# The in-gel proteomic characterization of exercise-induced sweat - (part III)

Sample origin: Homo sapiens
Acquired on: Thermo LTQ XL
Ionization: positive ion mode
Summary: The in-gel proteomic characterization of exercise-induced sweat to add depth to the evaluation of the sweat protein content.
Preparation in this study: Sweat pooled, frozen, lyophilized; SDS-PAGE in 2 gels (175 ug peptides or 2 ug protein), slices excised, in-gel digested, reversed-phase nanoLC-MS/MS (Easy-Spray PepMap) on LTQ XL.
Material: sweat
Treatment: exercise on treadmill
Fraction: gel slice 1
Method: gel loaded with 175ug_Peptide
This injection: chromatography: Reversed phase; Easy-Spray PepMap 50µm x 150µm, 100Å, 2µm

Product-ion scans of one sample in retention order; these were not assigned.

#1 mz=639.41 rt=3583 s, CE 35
INTENSE at m/z 375.33, 513.40, 553.19.
MODERATE at m/z 271.52, 286.84, 303.30, 311.39, 359.45, 419.13, 555.74, 567.47, 581.38, 620.54, 621.33.

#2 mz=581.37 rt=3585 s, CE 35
INTENSE at m/z 331.32, 469.35.
MODERATE at m/z 227.14, 243.17, 244.20, 257.21, 258.92, 271.35, 286.96, 303.20, 315.28, 347.25, 375.41, 509.51.

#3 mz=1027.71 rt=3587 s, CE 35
INTENSE at m/z 969.73, 1027.86.
MODERATE at m/z 621.44, 679.66, 737.58, 777.64, 795.86, 835.63, 853.64, 854.76, 893.60, 911.75, 951.67, 970.78.

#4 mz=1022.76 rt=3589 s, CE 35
INTENSE at m/z 1004.06, 1005.13.
MODERATE at m/z 349.04, 433.34, 475.93, 589.96, 596.36, 599.51, 667.33, 684.18, 847.58, 870.02, 973.84, 976.62.

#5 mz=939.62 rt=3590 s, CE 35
INTENSE at m/z 893.74.
MODERATE at m/z 835.62, 894.83.

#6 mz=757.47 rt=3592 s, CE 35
INTENSE at m/z 507.40.
MODERATE at m/z 271.09, 287.17, 303.27, 315.16, 375.17, 419.29, 463.31, 508.60, 523.37, 551.56, 645.42, 671.25, 685.48.

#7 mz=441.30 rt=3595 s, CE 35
INTENSE at m/z 315.12.
MODERATE at m/z 166.79, 171.91, 189.10, 255.06, 286.45, 347.58, 356.23, 407.95, 413.22, 423.26.
FAINT at m/z 246.15, 353.39, 380.72.

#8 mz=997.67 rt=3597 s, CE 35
INTENSE at m/z 951.83.
MODERATE at m/z 952.82.
FAINT at m/z 893.90, 951.02.

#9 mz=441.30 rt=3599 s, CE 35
INTENSE at m/z 315.05.
MODERATE at m/z 316.51, 421.44, 423.39.
FAINT at m/z 170.73, 254.10, 257.94, 287.19, 300.83, 341.56, 358.29, 405.20, 422.48.

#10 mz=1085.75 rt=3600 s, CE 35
INTENSE at m/z 1085.79.
MODERATE at m/z 621.56, 679.62, 737.59, 795.63, 853.41, 854.82, 893.79, 911.62, 912.83, 951.85, 969.85, 1027.78, 1028.79.

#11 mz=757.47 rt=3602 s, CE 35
INTENSE at m/z 347.26, 463.49, 479.42, 507.47, 523.40, 645.26, 685.44.
MODERATE at m/z 243.23, 287.30, 375.19, 419.25, 435.25, 551.59, 646.43.

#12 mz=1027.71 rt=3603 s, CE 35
INTENSE at m/z 488.84, 661.41, 738.51, 853.97, 893.66, 911.95, 952.88, 970.75, 1027.73.
MODERATE at m/z 504.41, 505.34, 563.23, 719.71, 737.40.

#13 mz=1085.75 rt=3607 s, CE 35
INTENSE at m/z 951.84, 1085.80.
MODERATE at m/z 505.54, 563.41, 737.64, 777.89, 795.65, 796.65, 851.63, 853.76, 854.93, 912.74, 970.17, 976.72.

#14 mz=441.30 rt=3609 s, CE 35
INTENSE at m/z 315.14.
MODERATE at m/z 233.18, 242.19, 372.50, 396.12, 398.27, 399.95, 413.45, 423.26, 424.37, 425.01.
FAINT at m/z 148.05, 158.91, 373.13.

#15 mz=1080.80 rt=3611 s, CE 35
INTENSE at m/z 1062.36.
MODERATE at m/z 452.31, 567.67, 641.19, 727.84, 773.88, 877.86, 993.48, 999.99, 1032.66, 1044.29, 1044.92, 1063.76, 1064.70.

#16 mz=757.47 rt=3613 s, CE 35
INTENSE at m/z 257.14, 648.64, 739.68.
MODERATE at m/z 479.36, 507.34, 514.42, 518.32, 639.06, 645.22, 685.48, 722.86, 737.45, 738.81, 741.34.

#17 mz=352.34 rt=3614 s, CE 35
INTENSE at m/z 311.19.
MODERATE at m/z 324.37, 328.60, 329.22, 333.82, 334.53, 335.45.
FAINT at m/z 127.26, 194.17, 282.50, 317.20.

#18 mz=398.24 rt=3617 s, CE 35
INTENSE at m/z 379.28, 380.32.
MODERATE at m/z 197.16, 315.01, 326.99, 356.32, 369.59, 382.50.
FAINT at m/z 145.06, 218.23, 227.15, 313.25, 328.12, 352.93.

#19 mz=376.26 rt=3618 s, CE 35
INTENSE at m/z 302.24.
MODERATE at m/z 209.19, 292.62, 293.35, 358.19.
FAINT at m/z 275.17.

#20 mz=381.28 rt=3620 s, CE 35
INTENSE at m/z 335.98, 337.77, 352.99, 362.33, 363.17, 364.23.
MODERATE at m/z 207.05, 213.39, 237.08, 252.86, 255.83, 282.27, 283.29, 345.16.

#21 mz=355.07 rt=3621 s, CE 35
INTENSE at m/z 267.01.
MODERATE at m/z 284.81, 336.94.

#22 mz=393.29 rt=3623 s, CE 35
INTENSE at m/z 376.44.
MODERATE at m/z 365.24, 375.59.
FAINT at m/z 309.26, 337.32, 374.81, 393.03.

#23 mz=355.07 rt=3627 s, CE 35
INTENSE at m/z 267.09.
MODERATE at m/z 285.02, 337.29.
FAINT at m/z 336.16, 339.22.

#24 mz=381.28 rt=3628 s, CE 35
INTENSE at m/z 363.35.
MODERATE at m/z 202.75, 301.69, 302.72, 310.11, 322.75, 335.16, 336.24, 337.18, 338.10, 340.24, 353.25, 354.09, 362.71.

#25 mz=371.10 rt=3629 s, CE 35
INTENSE at m/z 355.11.
MODERATE at m/z 329.78, 343.25, 353.22.
FAINT at m/z 300.15, 315.41, 325.36, 326.43, 327.30, 342.53, 350.93, 352.11.

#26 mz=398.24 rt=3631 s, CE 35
INTENSE at m/z 379.31, 380.21.
MODERATE at m/z 277.97, 283.99, 285.06, 326.28, 340.56, 352.12, 353.96, 368.98, 370.40, 371.26, 381.26, 383.06.

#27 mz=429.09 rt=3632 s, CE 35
INTENSE at m/z 341.09.
MODERATE at m/z 302.23, 382.69, 400.11, 401.24, 410.20, 411.22, 412.24.
FAINT at m/z 358.00, 358.74, 364.90, 392.20, 402.21, 409.17.

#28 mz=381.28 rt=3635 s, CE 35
INTENSE at m/z 363.32.
MODERATE at m/z 337.35, 353.30, 361.04, 362.32, 364.19.
FAINT at m/z 278.21, 297.11, 325.12, 333.07, 336.30, 339.09, 345.25, 365.25.

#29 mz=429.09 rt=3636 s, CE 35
INTENSE at m/z 341.13, 411.21.
MODERATE at m/z 337.05, 340.32, 345.06, 358.35, 372.18, 382.61, 383.57, 384.90, 401.10, 410.18, 412.26.
FAINT at m/z 370.15.

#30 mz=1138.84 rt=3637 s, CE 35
INTENSE at m/z 1027.87, 1094.70, 1120.51.
MODERATE at m/z 764.69, 823.34, 898.15, 970.63, 999.79, 1002.23, 1045.62, 1076.27, 1078.71, 1102.33, 1103.11.
